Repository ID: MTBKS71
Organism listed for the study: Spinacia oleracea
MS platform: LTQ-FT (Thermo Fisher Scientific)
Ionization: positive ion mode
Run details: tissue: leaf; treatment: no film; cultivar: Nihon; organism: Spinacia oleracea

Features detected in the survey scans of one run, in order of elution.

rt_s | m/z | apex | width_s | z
778 | 132.102 | 9.5e3 | 11 | -
778 | 368.554 | 8.7e3 | 25 | -
779 | 394.888 | 1.3e4 | 20 | -
779 | 368.562 | 1.1e4 | 18 | -
779 | 502.559 | 9.5e3 | 13 | -
781 | 789.755 | 2.0e4 | 27 | -
781 | 552.832 | 1.9e4 | 28 | -
781 | 631.163 | 1.8e4 | 7 | -
781 | 269.101 | 1.8e4 | 11 | -
781 | 921.377 | 1.7e4 | 21 | -
781 | 1105.643 | 1.6e4 | 21 | -
783 | 614.278 | 2.2e4 | 18 | -
783 | 789.772 | 1.8e4 | 22 | -
783 | 552.853 | 1.7e4 | 13 | -
783 | 425.274 | 9.1e3 | 5 | -
783 | 552.862 | 8.6e3 | 9 | -
785 | 541.281 | 8.6e3 | 9 | -
796 | 540.947 | 2.5e4 | 50 | -
796 | 610.212 | 8.1e3 | 84 | 1
800 | 614.230 | 1.1e4 | 14 | -
802 | 236.184 | 1.1e4 | 16 | -
802 | 614.245 | 1.1e4 | 18 | -
802 | 789.736 | 9.4e3 | 25 | -
818 | 614.266 | 1.3e4 | 12 | -
818 | 691.048 | 1.3e4 | 19 | -
818 | 552.842 | 1.1e4 | 33 | -
820 | 552.853 | 1.2e4 | 9 | -
820 | 447.189 | 1.2e4 | 19 | -
820 | 460.710 | 8.5e3 | 11 | -
820 | 502.594 | 8.4e3 | 6 | -
820 | 425.267 | 8.3e3 | 61 | -
820 | 921.398 | 8.0e3 | 10 | -
821 | 447.390 | 2.2e4 | 7 | -
821 | 447.590 | 1.6e4 | 7 | -
821 | 558.986 | 1.4e4 | 9 | -
821 | 558.735 | 1.4e4 | 15 | -
823 | 614.250 | 1.7e4 | 13 | -
823 | 570.439 | 1.6e4 | 9 | -
823 | 441.187 | 1.4e4 | 11 | -
823 | 441.387 | 1.2e4 | 11 | -
823 | 425.254 | 1.1e4 | 15 | -
823 | 502.570 | 1.1e4 | 19 | -
823 | 368.555 | 1.0e4 | 32 | -
823 | 812.419 | 9.5e3 | 144 | -
825 | 350.117 | 1.8e4 | 75 | -
825 | 691.009 | 1.5e4 | 11 | -
825 | 587.577 | 1.3e4 | 8 | -
825 | 570.238 | 1.3e4 | 9 | -
825 | 552.810 | 1.2e4 | 13 | -
825 | 475.532 | 9.4e3 | 7 | -
825 | 541.282 | 9.2e3 | 54 | -
825 | 441.588 | 8.9e3 | 13 | -
829 | 699.161 | 2.1e4 | 7 | -
829 | 416.119 | 1.9e4 | 7 | -
829 | 552.822 | 1.0e4 | 7 | -
829 | 394.874 | 9.4e3 | 11 | -
829 | 425.249 | 9.2e3 | 15 | -
831 | 344.134 | 1.4e4 | 9 | -
831 | 1105.627 | 1.0e4 | 34 | -
833 | 418.135 | 2.2e4 | 6 | -
833 | 691.060 | 1.6e4 | 11 | -
833 | 614.277 | 1.5e4 | 9 | -
833 | 727.184 | 1.2e4 | 8 | -
833 | 236.184 | 1.1e4 | 17 | -
833 | 502.593 | 1.1e4 | 6 | -
833 | 394.899 | 1.0e4 | 7 | -
833 | 460.711 | 9.7e3 | 9 | -
833 | 921.407 | 9.0e3 | 13 | -
837 | 199.192 | 1.8e4 | 8 | -
837 | 394.880 | 1.3e4 | 30 | -
837 | 650.445 | 1.2e4 | 11 | -
837 | 502.575 | 1.2e4 | 40 | -
837 | 425.256 | 1.0e4 | 31 | -
838 | 691.036 | 1.9e4 | 16 | -
838 | 614.256 | 1.9e4 | 17 | -
838 | 789.752 | 1.5e4 | 17 | -
838 | 394.885 | 1.3e4 | 17 | -
838 | 1105.643 | 1.2e4 | 44 | -
838 | 921.375 | 1.1e4 | 29 | -
838 | 548.726 | 8.2e3 | 17 | -
840 | 627.258 | 1.7e4 | 10 | -
840 | 538.128 | 1.5e4 | 8 | -
840 | 731.300 | 1.1e4 | 14 | 3
840 | 394.171 | 1.1e4 | 10 | -
840 | 447.792 | 9.2e3 | 19 | -
842 | 731.466 | 2.0e4 | 14 | -
842 | 626.972 | 1.1e4 | 17 | -
842 | 731.800 | 9.9e3 | 14 | -
842 | 627.115 | 9.7e3 | 17 | -
844 | 747.869 | 2.0e4 | 6 | -
848 | 430.192 | 9.6e3 | 6 | -
850 | 334.161 | 2.5e4 | 10 | -
850 | 424.182 | 9.1e3 | 8 | -
852 | 478.138 | 2.9e4 | 10 | 1
852 | 614.249 | 1.2e4 | 17 | -
852 | 469.354 | 1.0e4 | 81 | -
856 | 168.101 | 1.2e4 | 8 | -
856 | 541.282 | 8.7e3 | 31 | -
856 | 691.019 | 8.6e3 | 15 | -
858 | 540.947 | 2.4e4 | 61 | -
858 | 552.836 | 1.5e4 | 38 | -
858 | 502.580 | 1.2e4 | 13 | -
860 | 168.102 | 2.0e4 | 9 | -
860 | 168.102 | 1.9e4 | 11 | -
860 | 1268.793 | 1.8e4 | 9 | 1
860 | 691.040 | 1.6e4 | 19 | -
860 | 209.129 | 1.4e4 | 9 | -
860 | 789.756 | 1.4e4 | 19 | -
860 | 1382.036 | 1.0e4 | 27 | -
860 | 460.698 | 1.0e4 | 32 | -
860 | 209.128 | 9.9e3 | 9 | -
860 | 425.260 | 9.6e3 | 11 | -
861 | 614.263 | 1.6e4 | 29 | -
863 | 614.272 | 1.4e4 | 17 | -
865 | 691.053 | 1.3e4 | 17 | -
865 | 789.770 | 1.1e4 | 11 | -
865 | 691.065 | 8.4e3 | 13 | -
865 | 1105.663 | 8.4e3 | 9 | -
867 | 271.075 | 1.6e4 | 10 | -
867 | 614.280 | 9.3e3 | 12 | -
867 | 789.784 | 8.7e3 | 13 | -
869 | 236.184 | 1.2e4 | 31 | -
875 | 541.281 | 9.8e3 | 60 | -
877 | 478.138 | 1.2e4 | 8 | -
879 | 688.157 | 1.6e4 | 8 | -
879 | 614.261 | 1.1e4 | 10 | -
881 | 552.830 | 1.3e4 | 31 | -
881 | 745.374 | 8.6e3 | 10 | -
883 | 374.109 | 2.3e4 | 8 | -
885 | 552.809 | 8.0e3 | 10 | -
887 | 614.244 | 1.6e4 | 12 | -
887 | 552.822 | 1.5e4 | 12 | -
887 | 394.876 | 1.1e4 | 14 | -
887 | 502.567 | 1.0e4 | 14 | -
887 | 460.692 | 9.3e3 | 34 | -
887 | 1382.017 | 8.6e3 | 23 | -
888 | 236.184 | 1.4e4 | 42 | -
890 | 614.218 | 1.3e4 | 12 | -
890 | 552.799 | 1.3e4 | 9 | -
890 | 789.703 | 1.2e4 | 13 | -
890 | 502.545 | 8.1e3 | 13 | -
892 | 394.201 | 8.8e3 | 9 | -
894 | 441.181 | 2.7e4 | 7 | -
894 | 350.117 | 1.9e4 | 66 | -
894 | 691.041 | 1.3e4 | 9 | -
896 | 198.112 | 2.4e4 | 7 | -
896 | 385.171 | 1.6e4 | 7 | -
896 | 402.197 | 1.6e4 | 7 | -
896 | 1105.639 | 9.0e3 | 11 | -
898 | 1298.804 | 1.1e4 | 9 | -
900 | 589.238 | 1.9e4 | 7 | -
901 | 566.155 | 2.9e4 | 7 | 1
903 | 418.171 | 1.1e4 | 7 | -
905 | 359.155 | 1.7e4 | 10 | -
907 | 551.353 | 1.3e4 | 17 | -
909 | 373.171 | 2.2e4 | 6 | -
909 | 677.293 | 1.9e4 | 8 | -
909 | 614.235 | 1.6e4 | 17 | -
909 | 425.244 | 9.0e3 | 27 | -
911 | 1139.656 | 1.4e4 | 340 | -
911 | 368.564 | 9.3e3 | 18 | -
913 | 166.086 | 2.0e4 | 7 | -
913 | 207.112 | 1.4e4 | 7 | -
913 | 422.160 | 1.2e4 | 11 | -
915 | 691.061 | 1.4e4 | 12 | -
915 | 502.582 | 1.1e4 | 15 | -
915 | 425.266 | 1.1e4 | 16 | -
915 | 460.704 | 9.9e3 | 18 | -
916 | 811.920 | 3.0e4 | 444 | -
916 | 691.052 | 2.9e4 | 12 | -
916 | 614.271 | 2.7e4 | 9 | -
916 | 651.253 | 2.3e4 | 9 | -
916 | 552.846 | 2.2e4 | 9 | -
916 | 789.767 | 2.1e4 | 9 | -
916 | 1266.777 | 2.0e4 | 7 | 1
916 | 1105.659 | 1.8e4 | 14 | -
916 | 394.889 | 1.6e4 | 12 | -
916 | 394.894 | 1.2e4 | 16 | -
916 | 425.273 | 1.2e4 | 12 | -
916 | 552.854 | 1.2e4 | 11 | -
916 | 614.281 | 1.0e4 | 9 | -
916 | 414.285 | 1.0e4 | 7 | -
916 | 368.568 | 9.9e3 | 11 | -
916 | 460.712 | 9.3e3 | 9 | -
916 | 752.223 | 8.9e3 | 9 | -
918 | 691.018 | 2.6e4 | 29 | -
918 | 651.652 | 2.6e4 | 9 | -
918 | 614.244 | 2.3e4 | 26 | -
918 | 651.052 | 2.1e4 | 7 | 1
918 | 552.820 | 2.0e4 | 37 | -
918 | 789.743 | 1.9e4 | 22 | -
918 | 651.853 | 1.8e4 | 9 | -
918 | 1382.004 | 1.6e4 | 29 | -
918 | 502.568 | 1.5e4 | 37 | -
918 | 425.250 | 1.4e4 | 24 | -
918 | 394.876 | 1.4e4 | 12 | -
918 | 921.354 | 1.4e4 | 29 | -
918 | 1105.614 | 1.4e4 | 24 | -
918 | 460.688 | 1.2e4 | 18 | -
918 | 368.552 | 1.0e4 | 11 | -
920 | 789.722 | 1.1e4 | 12 | -
920 | 425.255 | 8.8e3 | 39 | -
920 | 502.555 | 8.7e3 | 5 | -
922 | 691.032 | 1.7e4 | 26 | -
922 | 614.255 | 1.6e4 | 24 | -
922 | 717.955 | 1.5e4 | 7 | -
922 | 552.831 | 1.4e4 | 18 | -
922 | 236.184 | 1.2e4 | 22 | -
922 | 394.878 | 9.7e3 | 7 | -
925 | 350.117 | 1.7e4 | 7 | -
927 | 384.115 | 3.0e4 | 8 | -
931 | 350.117 | 2.1e4 | 27 | -
931 | 219.134 | 1.1e4 | 8 | -
931 | 425.248 | 8.8e3 | 15 | -
933 | 637.046 | 3.3e4 | 8 | -
933 | 637.246 | 2.4e4 | 9 | -
933 | 637.446 | 2.3e4 | 9 | -
933 | 540.947 | 2.1e4 | 37 | -
933 | 637.646 | 1.5e4 | 8 | -
933 | 636.845 | 1.5e4 | 8 | -
935 | 456.163 | 2.1e4 | 9 | -
937 | 303.794 | 9.4e3 | 15 | 3
937 | 541.281 | 8.3e3 | 36 | -
938 | 691.026 | 1.5e4 | 6 | -
942 | 789.734 | 1.2e4 | 26 | -
942 | 502.560 | 1.0e4 | 15 | -
942 | 812.418 | 8.7e3 | 46 | -
946 | 516.231 | 1.1e4 | 15 | -
946 | 536.198 | 9.1e3 | 6 | -
948 | 614.268 | 1.3e4 | 13 | -
948 | 1105.642 | 9.2e3 | 59 | -
950 | 729.210 | 2.5e4 | 8 | 1
950 | 746.236 | 1.7e4 | 8 | -
950 | 711.199 | 1.7e4 | 8 | 1
950 | 612.230 | 1.5e4 | 13 | -
952 | 691.028 | 1.3e4 | 10 | -
954 | 691.036 | 1.6e4 | 13 | -
954 | 502.577 | 1.0e4 | 19 | -
955 | 789.751 | 1.2e4 | 25 | -
957 | 552.835 | 1.4e4 | 21 | -
957 | 394.881 | 1.0e4 | 12 | -
959 | 768.307 | 1.7e4 | 8 | 2
961 | 540.613 | 3.1e4 | 200 | -
961 | 621.278 | 7.9e3 | 65 | 1
963 | 612.230 | 1.5e4 | 10 | -
963 | 425.272 | 8.2e3 | 13 | -
963 | 541.282 | 8.1e3 | 50 | -
965 | 434.725 | 2.4e4 | 8 | 2
965 | 691.054 | 1.4e4 | 17 | -
965 | 552.846 | 1.1e4 | 31 | -
965 | 502.590 | 9.5e3 | 11 | -
967 | 522.074 | 9.1e3 | 8 | -
967 | 308.001 | 8.9e3 | 11 | -
969 | 789.734 | 9.0e3 | 8 | -
971 | 502.580 | 9.6e3 | 29 | -
973 | 460.091 | 2.2e4 | 10 | 1
973 | 350.117 | 2.0e4 | 23 | 1
973 | 614.258 | 1.5e4 | 27 | -
973 | 789.755 | 1.3e4 | 27 | -
973 | 394.884 | 1.1e4 | 25 | -
973 | 425.259 | 9.8e3 | 25 | -
975 | 499.466 | 9.9e3 | 15 | -
976 | 499.266 | 2.4e4 | 10 | -
976 | 552.829 | 9.8e3 | 11 | -
976 | 309.998 | 9.2e3 | 25 | -
978 | 499.065 | 1.9e4 | 10 | -
978 | 236.184 | 1.4e4 | 17 | -
978 | 623.831 | 1.2e4 | 10 | -
978 | 789.769 | 1.1e4 | 8 | -
978 | 499.667 | 9.7e3 | 10 | -
978 | 266.233 | 8.7e3 | 91 | -
980 | 281.160 | 1.7e4 | 10 | -
980 | 575.304 | 1.1e4 | 6 | -
982 | 691.016 | 1.4e4 | 10 | -
982 | 614.239 | 1.2e4 | 13 | -
982 | 541.485 | 9.1e3 | 8 | -
982 | 502.562 | 8.2e3 | 23 | -
986 | 552.830 | 1.3e4 | 11 | -
986 | 460.697 | 9.4e3 | 23 | -
988 | 518.877 | 1.3e4 | 8 | -
988 | 518.476 | 9.1e3 | 11 | -
990 | 518.677 | 1.1e4 | 10 | -
990 | 513.244 | 8.4e3 | 10 | -
992 | 536.198 | 1.3e4 | 8 | -
992 | 691.065 | 1.2e4 | 11 | -
992 | 789.786 | 1.1e4 | 11 | -
992 | 541.282 | 9.1e3 | 34 | -
992 | 394.165 | 8.9e3 | 8 | -
992 | 459.209 | 8.1e3 | 8 | -
996 | 614.265 | 1.3e4 | 30 | -
996 | 717.253 | 1.2e4 | 8 | 2
999 | 236.184 | 1.8e4 | 21 | -
999 | 691.014 | 1.8e4 | 9 | -
999 | 638.815 | 1.7e4 | 9 | -
999 | 614.239 | 1.6e4 | 11 | -
999 | 552.818 | 1.4e4 | 9 | -
999 | 789.733 | 1.3e4 | 9 | -
999 | 394.873 | 1.2e4 | 9 | -
999 | 502.564 | 1.1e4 | 11 | -
999 | 460.684 | 1.0e4 | 11 | -
999 | 1105.604 | 8.5e3 | 9 | -
1001 | 614.230 | 1.0e4 | 8 | -
1001 | 789.721 | 8.0e3 | 17 | -
1003 | 236.184 | 1.4e4 | 9 | -
1005 | 903.233 | 8.4e3 | 11 | -
1009 | 325.150 | 1.6e4 | 9 | -
1009 | 691.040 | 1.6e4 | 56 | -
1009 | 342.176 | 1.4e4 | 9 | -
1009 | 394.890 | 1.1e4 | 26 | -
1009 | 425.265 | 8.8e3 | 26 | -
1011 | 613.607 | 1.2e4 | 7 | 3
1012 | 336.817 | 1.5e4 | 9 | 3
1012 | 502.564 | 9.8e3 | 7 | -
1012 | 394.880 | 8.8e3 | 17 | -
1014 | 1140.659 | 1.1e4 | 224 | -
1014 | 614.277 | 1.0e4 | 14 | -
1016 | 614.257 | 1.6e4 | 14 | -
1016 | 691.033 | 1.6e4 | 35 | -
1016 | 789.748 | 1.4e4 | 13 | -
1016 | 394.884 | 8.8e3 | 26 | -
1018 | 346.161 | 3.1e4 | 9 | -
1018 | 805.354 | 2.2e4 | 11 | 3
1018 | 805.185 | 1.9e4 | 9 | 3
1018 | 786.166 | 1.4e4 | 9 | -
1018 | 812.420 | 9.9e3 | 120 | -
1018 | 1105.646 | 9.6e3 | 20 | -
1018 | 502.581 | 8.3e3 | 16 | -
1020 | 298.097 | 1.8e4 | 9 | -
1020 | 255.091 | 1.5e4 | 9 | 2
1020 | 921.383 | 9.6e3 | 20 | -
1020 | 368.564 | 8.5e3 | 7 | -
1020 | 699.745 | 8.3e3 | 7 | -
1021 | 614.269 | 1.7e4 | 26 | -
1021 | 394.892 | 1.2e4 | 9 | -
1021 | 502.588 | 1.1e4 | 11 | -
1021 | 559.906 | 1.1e4 | 7 | -
1021 | 425.268 | 1.1e4 | 20 | -
1023 | 517.229 | 2.8e4 | 7 | -
1023 | 413.142 | 1.9e4 | 7 | -
1023 | 350.117 | 1.9e4 | 24 | -
1023 | 552.845 | 1.5e4 | 28 | -
1023 | 802.856 | 1.0e4 | 7 | 3
1027 | 789.210 | 2.0e4 | 7 | -
1027 | 691.025 | 1.9e4 | 15 | -
1027 | 614.249 | 1.7e4 | 9 | -
1027 | 552.828 | 1.5e4 | 24 | -
1027 | 460.692 | 9.3e3 | 29 | -
1027 | 1105.625 | 9.0e3 | 13 | -
1027 | 368.554 | 8.1e3 | 11 | -
1027 | 308.001 | 7.9e3 | 24 | -
1029 | 743.036 | 1.2e4 | 9 | -
1033 | 236.184 | 1.7e4 | 34 | -
1035 | 541.282 | 1.3e4 | 36 | -
1035 | 394.900 | 9.0e3 | 27 | -
1036 | 349.489 | 9.3e3 | 11 | -
1038 | 562.046 | 1.3e4 | 10 | -
1038 | 552.859 | 1.1e4 | 16 | -
1038 | 249.206 | 8.8e3 | 36 | -
1038 | 381.036 | 8.1e3 | 43 | -
1040 | 552.838 | 1.1e4 | 16 | -
1040 | 339.129 | 1.0e4 | 7 | -
1042 | 551.353 | 1.2e4 | 62 | -
1042 | 921.379 | 1.1e4 | 20 | -
1042 | 425.257 | 9.5e3 | 19 | -
1044 | 656.744 | 1.9e4 | 7 | -
1044 | 656.945 | 1.9e4 | 6 | -
1044 | 691.041 | 1.9e4 | 25 | -
1044 | 547.454 | 1.7e4 | 7 | 2
1044 | 552.833 | 1.6e4 | 14 | -
1044 | 657.146 | 1.3e4 | 7 | -
1044 | 614.287 | 1.3e4 | 16 | -
1044 | 691.071 | 1.1e4 | 18 | -
1044 | 657.345 | 1.1e4 | 8 | -
1044 | 502.576 | 1.1e4 | 38 | -
1044 | 656.542 | 8.7e3 | 7 | -
1045 | 447.190 | 3.2e4 | 6 | -
1045 | 691.059 | 2.8e4 | 8 | -
1045 | 614.277 | 2.6e4 | 8 | -
1045 | 552.851 | 2.4e4 | 10 | -
1045 | 789.779 | 2.1e4 | 8 | -
1045 | 308.472 | 1.8e4 | 6 | -
1045 | 394.897 | 1.7e4 | 12 | -
1045 | 425.273 | 1.7e4 | 8 | -
1045 | 921.399 | 1.7e4 | 22 | -
1045 | 502.594 | 1.6e4 | 8 | -
1045 | 460.713 | 1.6e4 | 14 | -
1045 | 547.288 | 1.4e4 | 10 | 3
1045 | 153.903 | 1.3e4 | 6 | -
1045 | 368.570 | 1.2e4 | 6 | -
1045 | 299.131 | 1.1e4 | 6 | -
1049 | 1382.042 | 1.1e4 | 10 | -
1051 | 350.117 | 2.0e4 | 28 | -
1051 | 205.096 | 1.3e4 | 10 | -
1052 | 667.852 | 1.5e4 | 9 | 2
1052 | 710.194 | 9.4e3 | 9 | -
1052 | 521.202 | 8.8e3 | 12 | -
1054 | 552.812 | 1.6e4 | 7 | -
1054 | 502.558 | 1.2e4 | 5 | -
1054 | 425.242 | 1.1e4 | 5 | -
1054 | 460.679 | 1.1e4 | 10 | -
